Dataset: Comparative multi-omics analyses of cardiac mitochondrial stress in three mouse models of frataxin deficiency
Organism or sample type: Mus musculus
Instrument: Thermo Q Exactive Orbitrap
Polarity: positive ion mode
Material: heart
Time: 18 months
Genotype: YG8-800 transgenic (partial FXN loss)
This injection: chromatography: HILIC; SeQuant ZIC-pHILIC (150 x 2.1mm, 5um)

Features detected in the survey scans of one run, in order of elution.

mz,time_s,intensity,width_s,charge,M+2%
180.105,640,1.0e5,10,-,-
441.069,640,8.4e4,6,-,-
422.045,640,6.9e4,6,-,-
337.142,640,6.3e4,6,-,-
227.060,640,5.9e4,15,-,-
97.076,640,5.1e4,21,-,-
171.138,640,4.8e4,10,-,-
109.076,640,4.5e4,18,-,-
251.185,640,3.6e4,17,-,-
484.105,640,3.3e4,5,-,-
225.196,640,3.2e4,13,-,-
94.052,640,3.2e4,123,-,-
178.122,640,3.2e4,11,-,-
191.040,641,1.5e5,7,-,-
460.087,641,1.2e5,12,-,-
316.054,641,1.1e5,7,-,-
310.113,641,7.8e4,10,-,-
203.113,641,7.7e4,9,-,-
304.175,641,6.4e4,19,-,-
292.102,641,6.0e4,11,-,-
358.196,641,5.9e4,18,-,-
213.123,641,5.6e4,13,-,-
164.128,641,5.0e4,12,-,-
211.012,641,5.0e4,9,-,-
536.164,641,4.5e4,6,-,-
186.185,641,3.9e4,13,-,-
373.321,641,3.7e4,9,-,-
191.164,641,3.4e4,15,-,-
760.217,641,3.3e4,10,-,-
553.067,641,3.0e4,5,-,-
190.050,641,3.0e4,11,-,-
545.029,641,2.9e4,7,-,-
201.016,642,3.2e5,11,-,-
234.077,642,2.6e5,15,-,-
169.986,642,2.1e5,10,-,-
154.134,642,1.6e5,14,-,-
331.110,642,9.6e4,6,-,-
222.997,642,8.6e4,7,-,-
596.075,642,7.8e4,7,-,-
329.193,642,6.5e4,11,-,-
189.030,642,6.3e4,7,-,-
108.055,642,5.7e4,15,-,-
403.131,642,5.2e4,7,-,-
316.982,642,3.3e4,5,-,-
129.054,642,2.7e4,6,-,-
207.124,642,2.6e4,10,-,-
183.061,642,2.4e4,7,-,-
367.120,643,3.9e5,9,1,-
181.028,643,8.0e4,24,-,-
258.075,643,5.2e4,6,-,-
225.087,643,5.2e4,11,-,-
190.025,643,4.2e4,6,-,-
299.134,643,2.9e4,5,-,-
165.066,643,2.7e4,9,-,-
155.042,645,1.7e5,7,-,-
106.086,645,1.7e5,17,-,-
387.198,645,1.0e5,9,-,-
183.086,645,9.3e4,12,-,-
333.176,645,8.7e4,11,-,-
288.118,645,8.6e4,18,-,-
177.024,645,8.5e4,7,-,-
345.138,645,5.5e4,9,-,-
362.165,645,5.3e4,9,-,-
288.105,645,4.0e4,4,-,-
137.046,645,3.5e4,15,-,-
116.107,645,3.4e4,10,-,-
170.039,645,3.3e4,7,-,-
115.050,645,3.2e4,16,-,-
88.112,645,3.0e4,11,-,-
833.091,645,2.8e4,6,-,-
166.053,645,2.7e4,10,-,-
224.083,645,2.5e4,11,-,-
273.107,646,2.5e5,11,1,-
811.110,646,1.7e5,9,1,-
249.095,646,9.2e4,10,-,-
936.125,646,4.5e4,5,-,-
152.049,646,4.3e4,10,-,-
231.133,646,3.8e4,31,-,-
153.077,646,3.7e4,18,-,-
124.075,646,3.7e4,29,-,-
141.102,646,3.7e4,10,-,-
148.096,646,3.5e4,17,-,-
332.146,646,3.1e4,10,-,-
135.055,646,3.1e4,12,-,-
156.070,646,3.1e4,13,-,-
189.087,646,2.9e4,9,-,-
132.081,647,1.1e5,14,-,-
186.087,647,8.7e4,18,-,-
134.081,647,8.1e4,20,-,-
291.154,647,7.4e4,10,-,-
158.081,647,7.2e4,23,-,-
914.144,647,5.7e4,11,-,-
315.158,647,5.6e4,4,-,-
218.102,647,4.8e4,10,-,-
100.039,647,4.6e4,28,-,-
211.096,647,3.6e4,15,-,-
134.071,647,3.3e4,14,-,-
136.087,647,2.9e4,9,-,-
163.116,647,2.8e4,12,-,-
208.075,647,2.6e4,14,-,-
329.148,648,2.6e5,9,-,-
128.034,648,2.2e5,15,-,-
789.129,648,2.0e5,17,1,-
132.072,648,1.5e5,11,-,-
168.069,648,1.1e5,17,-,-
132.072,648,1.0e5,9,-,-
307.113,648,8.9e4,11,-,-
195.088,648,8.2e4,23,-,-
219.097,648,7.7e4,13,-,-
344.148,648,7.4e4,6,-,-
196.080,648,4.2e4,20,-,-
119.060,648,3.8e4,23,-,-
318.129,648,3.5e4,12,-,-
92.070,648,2.9e4,16,-,-
87.055,649,4.0e5,11,-,-
275.123,649,3.9e5,9,1,-
116.034,649,3.3e5,10,-,-
247.128,649,2.6e5,7,-,-
74.096,649,2.5e5,26,-,-
382.171,649,1.6e5,11,-,-
438.201,649,1.0e5,9,-,-
248.034,649,9.2e4,6,-,-
157.074,649,6.2e4,15,-,-
134.057,649,6.0e4,7,-,-
342.139,649,5.6e4,18,-,-
111.091,649,4.5e4,15,-,-
142.086,649,4.2e4,28,-,-
152.082,649,3.8e4,12,-,-
800.120,649,3.4e4,5,-,-
73.788,651,4.0e5,5,-,-
212.084,651,3.5e5,16,-,-
272.171,651,3.2e5,16,1,-
266.123,651,3.0e5,10,1,-
349.117,651,2.2e5,21,-,-
162.076,651,1.9e5,11,-,-
368.156,651,1.1e5,10,-,-
119.058,651,1.0e5,11,-,-
212.076,651,8.6e4,10,-,-
122.071,651,6.0e4,15,-,-
72.081,651,4.6e4,6,-,-
246.133,651,3.5e4,15,-,-
73.900,652,3.2e5,6,-,-
145.061,652,2.9e5,15,-,-
117.066,652,2.2e5,8,-,-
212.104,652,2.0e5,16,-,-
345.077,652,1.9e5,11,-,-
228.111,652,1.9e5,10,-,-
181.108,652,1.7e5,10,-,-
272.079,652,1.5e5,7,-,-
875.202,652,1.3e5,15,1,-
333.085,652,1.2e5,22,-,-
230.095,652,1.0e5,13,-,-
539.226,652,9.8e4,10,-,-
178.071,652,9.1e4,8,-,-
172.071,652,8.7e4,8,-,-
157.061,652,8.3e4,12,-,-
304.096,652,8.1e4,11,-,-
299.085,652,7.5e4,10,-,-
292.203,652,6.3e4,27,-,-
175.108,652,6.0e4,13,-,-
244.117,652,5.3e4,12,-,-
101.034,652,5.3e4,10,-,-
313.175,652,4.9e4,12,-,-
185.081,652,4.9e4,5,-,-
694.125,652,4.6e4,10,-,-
203.091,652,3.9e4,5,-,-
163.071,653,3.6e5,10,-,-
724.082,653,2.1e5,8,-,-
595.166,653,2.1e5,12,1,-
748.603,653,8.9e4,7,-,-
316.149,653,7.8e4,8,-,-
74.012,653,6.9e4,5,-,-
102.091,653,6.7e4,8,-,-
209.103,653,6.6e4,10,-,-
240.142,653,6.5e4,12,-,-
301.186,653,6.3e4,6,-,-
234.097,653,5.6e4,15,-,-
742.091,653,5.2e4,5,-,-
378.115,653,4.3e4,8,-,-
564.049,653,4.1e4,13,-,-
675.105,654,3.7e5,10,2,-
323.144,654,3.3e5,7,-,-
360.149,654,2.7e5,11,1,-
198.089,654,2.7e5,11,-,-
995.670,654,2.3e5,8,2,-
204.098,654,2.0e5,7,-,-
110.071,654,1.9e5,27,-,-
244.165,654,1.8e5,10,-,-
278.045,654,1.7e5,10,-,-
524.057,654,1.5e5,7,-,-
428.036,654,1.5e5,8,-,-
668.106,654,1.4e5,6,2,-
879.170,654,1.2e5,8,1,-
245.113,654,1.2e5,11,-,-
164.082,654,9.9e4,15,-,-
166.027,654,8.1e4,11,-,-
340.047,654,7.1e4,12,-,-
262.103,654,6.4e4,8,-,-
146.045,654,5.8e4,7,-,-
284.079,654,5.6e4,7,-,-
97.027,654,4.2e4,7,-,-
198.052,655,3.7e5,6,-,-
120.065,655,3.6e5,13,-,-
713.066,655,2.4e5,12,-,-
338.155,655,1.3e5,8,-,-
148.060,655,1.2e5,11,-,-
717.059,655,1.1e5,12,-,-
338.049,655,1.0e5,10,-,-
364.116,655,8.1e4,10,-,-
686.597,655,7.6e4,7,-,-
383.217,655,7.3e4,13,-,-
782.632,655,6.2e4,8,-,-
140.010,655,6.2e4,7,-,-
768.088,655,5.8e4,7,-,-
210.112,655,5.8e4,33,-,-
204.086,655,5.6e4,12,-,-
246.079,655,5.5e4,21,-,-
401.214,655,5.4e4,11,-,-
248.160,655,5.1e4,16,-,-
179.040,655,4.2e4,8,-,-
256.165,655,4.2e4,12,-,-
407.122,655,4.2e4,11,-,-
172.169,655,4.1e4,15,-,-
76.231,655,4.0e4,11,-,-
435.160,655,4.0e4,7,-,-
373.171,655,3.7e4,5,-,-
384.548,655,3.7e4,12,-,-
88.039,657,2.5e5,8,-,-
238.044,657,2.3e5,8,-,-
711.068,657,2.1e5,12,-,-
359.192,657,1.8e5,11,1,-
737.614,657,1.6e5,13,2,-
346.160,657,1.2e5,10,-,-
365.105,657,1.1e5,8,-,-
270.108,657,1.1e5,11,-,-
228.090,657,1.1e5,10,-,-
709.072,657,1.0e5,12,-,-
320.091,657,9.7e4,6,-,-
359.155,657,8.8e4,6,-,-
132.065,657,8.2e4,17,-,-
276.066,657,6.0e4,10,-,-
320.036,657,6.0e4,4,-,-
336.052,657,5.5e4,10,-,-
276.166,657,5.3e4,7,-,-
702.071,657,4.7e4,8,-,-
275.160,657,4.4e4,6,-,-
180.086,657,3.6e4,11,-,-
193.143,657,3.4e4,15,-,-
164.091,658,3.6e5,10,-,-
234.087,658,3.6e5,24,1,-
213.094,658,2.4e5,15,-,-
220.063,658,2.3e5,7,-,-
715.062,658,2.1e5,12,-,-
194.057,658,1.7e5,8,-,-
133.097,658,1.4e5,15,-,-
302.134,658,1.3e5,13,-,-
427.150,658,1.1e5,10,-,-
708.078,658,1.1e5,12,-,-
252.107,658,8.4e4,21,-,-
400.243,658,6.2e4,16,-,-
187.107,658,6.1e4,18,-,-
193.133,658,5.7e4,18,-,-
213.159,658,5.4e4,12,-,-
160.097,658,5.3e4,24,-,-
150.014,658,5.1e4,6,-,-
228.122,658,3.8e4,7,-,-
387.190,659,3.3e5,10,1,-
115.086,659,2.7e5,15,-,-
291.702,659,2.1e5,68,-,-
114.055,659,1.8e5,16,-,-
250.093,659,1.7e5,13,-,-
298.096,659,1.6e5,15,-,-
270.148,659,1.5e5,6,-,-
141.066,659,1.2e5,16,-,-
537.221,659,1.1e5,7,-,-
159.083,659,9.9e4,12,-,-
253.081,659,7.5e4,13,-,-
257.149,659,6.4e4,23,-,-
758.220,659,5.3e4,21,-,-
250.050,659,5.3e4,10,-,-
171.138,659,4.7e4,7,-,-
637.134,660,3.0e5,23,1,-
76.076,660,1.4e5,26,-,-
159.068,660,9.8e4,9,-,-
164.074,660,9.7e4,12,-,-
166.049,660,7.2e4,12,-,-
269.114,660,6.9e4,11,-,-
262.141,660,6.8e4,10,-,-
241.227,660,5.4e4,45,-,-
142.050,660,4.2e4,13,-,-
145.097,660,3.7e4,32,-,-
452.043,660,3.5e4,7,-,-
239.127,660,3.3e4,7,-,-
179.110,660,3.1e4,4,-,-
190.049,660,3.0e4,10,-,-
469.070,660,2.9e4,6,-,-
214.058,662,2.0e5,7,-,-
70.065,662,1.5e5,9,-,-
146.081,662,5.0e4,13,-,-
495.066,662,4.1e4,5,-,-
331.110,662,3.7e4,6,-,-
222.054,662,3.3e4,16,-,-
176.109,663,2.4e5,15,-,-
130.097,663,1.1e5,15,-,-
176.118,663,4.2e4,9,-,-
567.130,663,3.8e4,5,-,-
176.087,663,3.4e4,5,-,-
172.096,663,3.3e4,16,-,-
168.076,663,3.1e4,11,-,-
545.148,664,1.5e5,6,-,-
523.165,664,1.5e5,9,1,-
392.033,664,1.4e5,9,-,-
161.080,664,8.8e4,7,-,-
870.226,664,4.5e4,5,-,-
739.095,664,4.5e4,7,-,-
199.107,664,2.8e4,9,-,-
717.114,665,3.6e5,17,1,-
70.065,665,1.5e5,6,-,-
158.092,665,9.0e4,15,-,-
176.115,665,8.1e4,12,-,-
186.185,665,4.3e4,9,-,-
98.982,665,3.7e4,13,-,-
820.146,665,2.7e4,8,-,-
183.061,665,2.7e4,6,-,-
176.095,666,3.5e5,15,-,-
176.096,666,3.2e5,4,-,-
131.081,666,8.1e4,29,-,-
283.041,666,3.8e4,7,-,-
268.103,666,3.1e4,11,-,-
362.101,666,2.9e4,7,-,-
207.124,666,2.8e4,24,-,-
137.071,668,2.5e5,13,-,-
348.023,668,4.4e4,13,-,-
198.168,668,4.0e4,21,-,-
117.074,668,3.7e4,12,-,-
411.065,668,3.6e4,11,-,-
359.167,668,2.8e4,11,-,-
541.147,669,1.3e5,18,1,-
348.104,669,9.7e4,11,-,-
262.103,669,5.1e4,5,-,-
84.057,669,4.4e4,17,-,-
235.090,669,4.2e4,6,-,-
160.061,669,4.1e4,11,-,-
96.063,669,3.6e4,19,-,-
256.093,669,3.0e4,11,-,-
184.080,670,3.0e5,15,-,-
97.028,670,2.4e5,7,-,-
982.199,670,7.3e4,12,-,-
242.078,670,6.5e4,6,-,-
386.026,670,5.6e4,19,-,-
97.026,670,5.5e4,22,-,-
119.035,670,4.3e4,10,-,-
168.065,670,3.6e4,10,-,-
275.123,671,2.8e5,13,-,-
87.016,671,1.8e5,11,-,-
218.113,671,1.5e5,12,-,-
77.235,671,1.5e5,11,-,-
136.056,671,9.1e4,16,-,-
184.089,671,8.8e4,10,-,-
77.234,671,5.1e4,10,-,-
157.097,671,3.7e4,26,-,-
635.137,672,2.5e5,12,1,-
140.010,672,1.1e5,11,-,-
458.181,672,9.1e4,23,-,-
251.069,672,9.0e4,11,-,-
364.064,672,8.2e4,27,-,-
305.101,672,6.7e4,7,-,-
164.056,672,5.2e4,6,-,-
125.000,674,2.8e5,10,-,-
166.026,674,2.3e5,10,-,-
591.102,674,1.6e5,10,1,-
98.984,674,1.6e5,12,-,-
878.197,674,1.2e5,11,1,-
86.096,674,1.1e5,33,-,-
263.049,674,1.1e5,13,-,-
471.140,674,7.0e4,8,-,-
252.053,674,4.1e4,10,-,-
395.160,675,3.1e5,11,1,-
371.055,675,1.2e5,22,-,-
420.106,675,6.3e4,10,-,-
205.082,675,5.7e4,6,-,-
844.118,675,4.8e4,15,-,-
427.105,675,4.7e4,6,-,-
698.139,675,4.6e4,10,-,-
206.055,676,3.1e5,12,-,-
184.007,676,5.1e4,10,-,-
177.088,676,3.6e4,19,-,-
125.090,676,3.6e4,21,-,-
219.097,676,3.6e4,10,-,-
187.126,676,3.4e4,23,-,-
428.178,677,2.5e5,9,-,-
553.118,677,9.9e4,9,-,-
363.080,677,7.8e4,21,-,-
340.027,677,7.6e4,13,-,-
347.148,677,7.1e4,17,-,-
290.079,677,5.9e4,17,-,-
365.105,677,4.9e4,6,-,-
684.201,677,4.1e4,19,-,-
76.020,677,4.0e4,16,-,-
153.077,677,3.0e4,17,-,-
